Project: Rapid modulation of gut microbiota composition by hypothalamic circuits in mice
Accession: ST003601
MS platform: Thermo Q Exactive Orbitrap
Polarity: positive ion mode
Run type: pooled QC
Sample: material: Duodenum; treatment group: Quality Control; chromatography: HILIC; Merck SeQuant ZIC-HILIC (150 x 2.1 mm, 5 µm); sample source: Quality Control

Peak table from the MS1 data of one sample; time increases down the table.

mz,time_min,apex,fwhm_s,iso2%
155.118,10.48,1.5e5,51,-
140.082,10.48,1.4e5,29,-
119.092,10.48,1.4e5,22,-
173.092,10.48,1.3e5,25,-
156.138,10.48,1.3e5,22,-
282.279,10.48,1.2e5,154,-
377.324,10.48,1.1e5,16,-
110.054,10.48,1.1e5,22,-
69.045,10.48,9.3e4,54,-
229.118,10.48,8.5e4,22,-
86.071,10.48,8.4e4,19,-
156.042,10.53,1.6e6,19,-
162.167,10.53,1.2e6,19,-
84.081,10.53,1.2e6,16,-
162.102,10.53,8.4e5,19,-
162.126,10.53,5.3e5,22,-
144.065,10.53,4.5e5,22,-
520.508,10.53,4.3e5,240,-
276.155,10.53,3.9e5,19,-
132.060,10.53,3.7e5,35,-
116.107,10.53,3.3e5,73,-
66.034,10.53,3.0e5,170,-
112.076,10.53,2.7e5,32,-
317.181,10.53,2.7e5,13,-
192.123,10.53,2.6e5,13,-
110.060,10.53,2.6e5,29,-
432.245,10.53,2.4e5,13,-
162.091,10.53,2.2e5,19,-
83.064,10.53,2.1e5,13,-
173.129,10.53,1.9e5,22,-
182.030,10.53,1.7e5,35,-
389.202,10.53,1.7e5,38,-
375.187,10.53,1.5e5,13,-
148.060,10.53,1.5e5,35,-
131.162,10.53,1.5e5,51,-
310.310,10.53,1.5e5,29,-
310.140,10.53,1.4e5,16,-
440.336,10.53,1.2e5,57,-
155.081,10.53,1.2e5,57,-
93.045,10.53,1.2e5,51,-
100.112,10.53,8.8e4,22,-
133.032,10.59,1.2e6,58,-
132.097,10.59,1.1e6,32,-
138.116,10.59,9.8e5,22,-
133.099,10.59,8.0e5,29,-
162.055,10.59,5.3e5,25,-
132.142,10.59,5.2e5,32,-
129.105,10.59,3.9e5,54,-
132.111,10.59,2.4e5,22,-
144.081,10.59,2.1e5,54,-
138.122,10.59,2.0e5,25,-
155.069,10.59,1.9e5,35,-
151.058,10.59,1.8e5,25,-
134.027,10.59,8.6e4,45,-
107.049,10.59,8.6e4,25,-
112.896,10.64,1.5e6,16,-
303.166,10.64,7.1e5,22,-
114.893,10.64,4.4e5,13,-
260.160,10.64,4.0e5,38,-
232.129,10.64,2.9e5,10,-
196.857,10.64,2.4e5,13,-
279.101,10.64,2.3e5,13,-
140.995,10.64,1.9e5,16,-
158.068,10.64,1.8e5,38,-
102.128,10.64,6.3e4,38,-
80.987,10.69,1.2e6,19,-
80.009,10.69,9.4e5,10,-
284.029,10.69,7.3e5,13,-
79.971,10.69,6.3e5,19,-
79.994,10.69,5.3e5,22,-
162.059,10.69,5.1e5,29,-
121.016,10.69,4.7e5,19,-
280.818,10.69,2.8e5,16,-
282.816,10.69,2.0e5,13,-
79.998,10.69,1.6e5,13,-
80.001,10.69,1.4e5,13,-
79.977,10.69,1.3e5,19,-
358.834,10.69,8.2e4,16,-
542.731,10.75,1.8e6,13,-
460.768,10.75,1.3e6,13,-
626.693,10.75,9.3e5,13,-
544.729,10.75,9.2e5,13,-
294.843,10.75,6.6e5,13,-
126.921,10.75,5.1e5,19,-
628.690,10.75,5.0e5,13,-
220.901,10.75,4.8e5,13,-
710.653,10.75,4.7e5,13,-
210.882,10.75,4.4e5,13,-
205.118,10.75,4.0e5,13,-
136.940,10.75,3.5e5,16,-
208.014,10.75,2.9e5,16,-
378.805,10.75,2.9e5,13,-
712.652,10.75,2.8e5,13,-
168.930,10.75,2.6e5,13,-
190.912,10.75,2.5e5,22,-
794.614,10.75,2.2e5,13,-
304.862,10.75,1.7e5,13,-
241.998,10.75,1.5e5,13,-
130.123,10.75,1.4e5,57,-
154.026,10.75,1.4e5,19,-
878.575,10.75,1.2e5,13,-
82.008,10.75,9.5e4,13,-
117.077,10.75,8.4e4,26,-
79.992,10.80,1.9e6,19,-
180.087,10.80,8.7e5,26,-
121.065,10.80,8.5e5,29,-
152.022,10.80,8.4e5,26,-
74.060,10.80,8.1e5,38,-
80.009,10.80,7.7e5,13,-
79.970,10.80,7.1e5,22,-
150.076,10.80,5.9e5,19,-
189.017,10.80,2.8e5,19,-
79.995,10.80,2.7e5,19,-
143.118,10.80,1.2e5,29,-
300.289,10.80,9.3e4,19,-
60.081,10.85,2.5e5,19,-
106.951,10.85,1.5e5,19,-
80.000,10.85,1.4e5,19,-
79.995,10.85,1.2e5,13,-
101.060,10.85,9.9e4,29,-
129.055,10.85,6.6e4,26,-
164.092,10.90,1.5e6,26,-
70.065,10.90,1.1e6,16,-
103.087,10.90,3.8e5,16,-
306.166,10.90,3.5e5,10,-
146.165,10.90,3.0e5,26,-
176.107,10.90,2.2e5,19,-
142.123,10.90,2.0e5,45,-
233.079,10.90,1.2e5,22,-
106.050,10.90,1.2e5,48,-
81.034,10.90,1.0e5,22,-
160.079,10.90,9.3e4,22,-
123.085,10.90,6.6e4,19,-
157.097,10.96,6.3e5,16,-
83.063,10.96,4.8e5,19,-
85.067,10.96,1.0e5,51,-
284.160,11.01,4.2e5,16,-
188.103,11.01,3.9e5,13,-
147.076,11.01,3.6e5,16,-
413.203,11.01,3.4e5,13,-
423.189,11.01,2.0e5,13,-
160.133,11.01,1.7e5,26,-
139.095,11.01,1.3e5,19,-
81.047,11.01,1.1e5,16,-
161.107,11.01,1.1e5,35,-
209.092,11.01,8.0e4,19,-
123.100,11.01,7.3e4,13,-
377.324,11.01,7.1e4,22,-
72.081,11.07,1.5e6,25,-
215.069,11.07,1.3e6,13,-
147.113,11.07,6.7e5,13,-
432.245,11.07,6.1e5,16,-
127.087,11.07,2.9e5,48,-
444.244,11.07,1.6e5,57,-
204.123,11.07,1.3e5,19,-
377.203,11.07,1.1e5,22,-
448.240,11.07,1.1e5,13,-
128.082,11.07,1.1e5,22,-
168.093,11.07,8.8e4,19,-
64.016,11.12,1.7e6,25,-
215.139,11.12,1.5e6,16,-
203.139,11.12,6.5e5,29,-
347.192,11.12,6.2e5,16,-
333.176,11.12,6.2e5,13,-
117.066,11.12,5.1e5,16,-
219.134,11.12,4.5e5,19,-
688.156,11.12,3.6e5,22,-
139.086,11.12,2.2e5,26,-
192.102,11.12,2.1e5,61,-
485.271,11.12,1.6e5,13,-
156.138,11.12,9.7e4,19,-
176.092,11.12,8.2e4,22,-
90.060,11.17,7.4e5,16,-
502.262,11.17,5.3e5,19,-
90.069,11.17,4.8e5,13,-
388.218,11.17,4.5e5,10,-
83.058,11.17,4.3e5,26,-
90.064,11.17,4.2e5,19,-
90.063,11.17,4.2e5,13,-
201.123,11.17,4.1e5,32,-
107.065,11.17,3.6e5,13,-
90.042,11.17,3.4e5,13,-
90.040,11.17,3.3e5,16,-
124.073,11.17,3.3e5,19,-
758.569,11.17,3.1e5,29,-
342.165,11.17,2.5e5,16,-
243.170,11.17,2.1e5,25,-
78.067,11.17,1.5e5,22,-
97.076,11.17,1.4e5,32,-
145.097,11.23,5.7e5,16,-
304.150,11.23,3.8e5,13,-
93.059,11.23,3.3e5,16,-
135.092,11.23,2.9e5,41,-
141.102,11.23,2.9e5,29,-
227.139,11.23,1.7e5,25,-
103.054,11.23,1.7e5,32,-
104.053,11.23,1.5e5,22,-
264.143,11.28,1.9e6,9,-
72.055,11.28,1.3e6,9,-
87.079,11.28,1.3e6,13,-
90.050,11.28,6.3e5,19,-
185.128,11.28,2.6e5,29,-
92.002,11.28,2.0e5,25,-
90.078,11.33,1.0e6,25,-
175.107,11.33,8.5e5,16,-
76.039,11.33,8.1e5,51,-
245.135,11.33,4.9e5,16,-
125.071,11.33,3.8e5,32,-
183.113,11.33,2.2e5,29,-
348.176,11.33,2.1e5,16,-
195.123,11.33,1.8e5,32,-
374.203,11.33,1.7e5,35,-
115.069,11.38,1.9e6,25,-
243.183,11.38,9.0e5,13,-
188.128,11.38,7.1e5,16,-
121.065,11.38,5.0e5,44,-
182.985,11.38,3.7e5,35,-
407.228,11.38,3.7e5,22,-
160.097,11.38,2.1e5,35,-
130.050,11.49,2.0e6,13,-
122.071,11.49,1.9e6,13,-
154.074,11.49,7.0e5,10,-
144.048,11.49,6.1e5,13,-
173.092,11.49,6.0e5,13,-
156.964,11.49,4.8e5,16,-
176.041,11.49,2.3e5,16,-
124.075,11.49,7.9e4,29,-
149.064,11.54,1.5e6,10,-
158.956,11.54,5.5e5,10,-
226.962,11.54,4.1e5,16,-
114.062,11.54,3.2e5,19,-
164.029,11.54,3.2e5,10,-
140.082,11.54,2.3e5,16,-
132.008,11.54,1.8e5,19,-
284.910,11.54,1.5e5,19,-
112.037,11.54,1.3e5,13,-
63.064,11.54,6.5e4,102,-
134.019,11.59,1.7e6,16,-
510.012,11.59,1.7e6,10,-
376.942,11.59,1.6e6,16,-
199.991,11.59,1.4e6,16,-
106.039,11.59,1.3e6,19,-
838.839,11.59,1.1e6,13,-
577.999,11.59,1.0e6,10,-
444.929,11.59,9.5e5,16,-
645.986,11.59,8.4e5,10,-
64.030,11.59,7.9e5,16,-
512.917,11.59,6.8e5,16,-
202.006,11.59,4.2e5,13,-
269.993,11.59,3.6e5,16,-
82.026,11.59,3.5e5,19,-
176.066,11.59,3.3e5,16,-
204.036,11.59,3.1e5,19,-
146.019,11.59,2.9e5,19,-
90.973,11.59,2.8e5,13,-
91.000,11.59,2.8e5,19,-
216.923,11.59,2.8e5,22,-
150.076,11.59,2.7e5,16,-
272.023,11.59,2.3e5,13,-
269.113,11.59,2.2e5,10,-
337.981,11.59,1.9e5,13,-
133.000,11.59,1.8e5,13,-
64.022,11.59,1.7e5,10,-
64.012,11.59,1.6e5,13,-
187.059,11.59,1.4e5,16,-
217.104,11.59,1.4e5,35,-
64.023,11.59,1.2e5,16,-
129.066,11.65,5.8e5,13,-
370.052,11.65,5.3e5,16,-
114.062,11.65,3.8e5,32,-
90.980,11.65,2.6e5,26,-
460.022,11.65,2.3e5,13,-
135.003,11.65,2.0e5,22,-
114.098,11.65,1.6e5,29,-
528.009,11.65,1.4e5,16,-
158.910,11.65,1.3e5,19,-
117.068,11.65,7.4e4,42,-
64.018,11.70,1.1e6,22,-
433.093,11.70,6.8e5,13,-
158.974,11.70,1.7e5,13,-
64.019,11.75,2.0e5,26,-
90.953,11.75,1.6e5,19,-
132.113,11.75,1.3e5,19,-
175.954,11.75,1.1e5,29,-
252.077,11.81,8.6e5,13,-
114.033,11.81,3.0e5,35,-
64.030,11.81,2.3e5,16,-
243.941,11.81,9.3e4,29,-
101.071,11.81,7.9e4,106,-
73.084,11.81,5.8e4,48,-
169.058,11.86,6.3e5,13,-
189.123,11.86,4.9e5,16,-
111.055,11.86,3.5e5,61,-
121.076,11.86,2.8e5,54,-
325.043,11.86,2.4e5,13,-
190.107,11.86,2.0e5,13,-
153.066,11.86,1.8e5,205,-
165.102,11.86,1.7e5,22,-
109.076,11.86,1.4e5,54,-
179.118,11.86,8.1e4,48,-
388.253,11.86,7.4e4,96,-
77.043,11.91,1.8e6,19,-
117.066,11.91,1.8e6,19,-
138.091,11.91,1.5e6,57,-
102.055,11.91,9.3e5,51,-
177.102,11.91,6.8e5,22,-
114.062,11.91,6.2e5,25,-
77.036,11.91,3.9e5,26,-
175.107,11.91,2.9e5,19,-
121.084,11.91,2.8e5,57,-
61.029,11.91,2.7e5,13,-
144.081,11.91,2.6e5,96,-
236.149,11.91,2.6e5,13,-
75.057,11.91,2.0e5,22,-
122.027,11.91,1.9e5,109,-
229.155,11.91,1.8e5,29,-
199.108,11.91,1.5e5,73,-
140.068,11.91,1.5e5,41,-
107.967,11.91,1.5e5,61,-
118.090,11.91,1.1e5,32,-
118.065,11.91,9.5e4,57,-
116.066,11.91,9.1e4,54,-
129.055,11.91,9.0e4,29,-
120.090,11.91,8.7e4,93,-
147.092,11.91,8.4e4,61,-
228.196,11.91,7.9e4,90,-
137.065,11.91,7.4e4,102,-
123.097,11.91,5.2e4,58,-
166.053,11.97,1.2e6,13,-
191.103,11.97,1.1e6,13,-
173.078,11.97,1.8e5,77,-
333.176,11.97,1.7e5,16,-
110.059,11.97,1.4e5,163,-
125.107,11.97,1.2e5,83,-
179.103,11.97,1.2e5,45,-
154.086,11.97,8.7e4,83,-
142.117,11.97,8.5e4,96,-
81.034,11.97,7.9e4,77,-
197.128,11.97,6.5e4,42,-
177.025,12.02,1.8e6,13,-
150.014,12.02,1.2e6,13,-
88.076,12.02,8.2e5,22,-
348.070,12.02,6.4e5,38,-
116.034,12.02,5.6e5,10,-
60.045,12.02,5.3e5,29,-
170.092,12.02,5.1e5,61,-
87.055,12.02,4.5e5,13,-
120.102,12.02,2.8e5,54,-
76.021,12.02,2.0e5,22,-
360.187,12.02,1.9e5,13,-
217.154,12.02,1.6e5,16,-
106.053,12.02,1.3e5,26,-
112.076,12.02,1.2e5,96,-
76.043,12.02,1.1e5,32,-
115.050,12.02,1.1e5,51,-
324.289,12.02,1.0e5,61,-
119.082,12.02,1.0e5,16,-
149.107,12.02,9.5e4,42,-
300.201,12.02,8.3e4,90,-
112.095,12.02,7.9e4,45,-
425.337,12.02,7.5e4,112,-
97.040,12.02,6.1e4,93,-
409.314,12.02,5.8e4,42,-
79.990,12.07,1.7e6,38,-
203.103,12.07,1.6e6,13,-
88.039,12.07,8.7e5,19,-
173.021,12.07,6.5e5,13,-
367.143,12.07,6.1e5,13,-
467.298,12.07,3.5e5,13,-
219.097,12.07,3.3e5,13,-
76.042,12.07,3.0e5,29,-
135.092,12.07,2.7e5,61,-
123.092,12.07,2.6e5,38,-
216.985,12.07,2.2e5,16,-
341.182,12.07,2.2e5,16,-
347.192,12.07,2.0e5,13,-
98.060,12.07,1.9e5,112,-
81.988,12.07,1.8e5,64,-
114.055,12.07,1.5e5,19,-
327.166,12.07,1.3e5,22,-
190.118,12.07,1.3e5,10,-
137.107,12.07,9.9e4,67,-
598.319,12.07,9.4e4,16,-
133.074,12.07,8.0e4,35,-
126.091,12.07,7.2e4,90,-
181.097,12.07,6.6e4,42,-
139.055,12.13,8.8e5,13,-
178.009,12.13,4.3e5,13,-
114.099,12.13,2.8e5,26,-
248.124,12.13,2.1e5,10,-
284.649,12.13,2.1e5,13,-
83.081,12.13,1.9e5,26,-
126.022,12.13,1.7e5,35,-
110.020,12.13,1.1e5,249,-
144.048,12.13,7.0e4,22,-
131.129,12.13,6.6e4,64,-
81.064,12.13,6.1e4,234,-
174.124,12.13,4.5e4,19,-
144.138,12.13,4.3e4,26,-
244.129,12.18,7.1e5,16,-
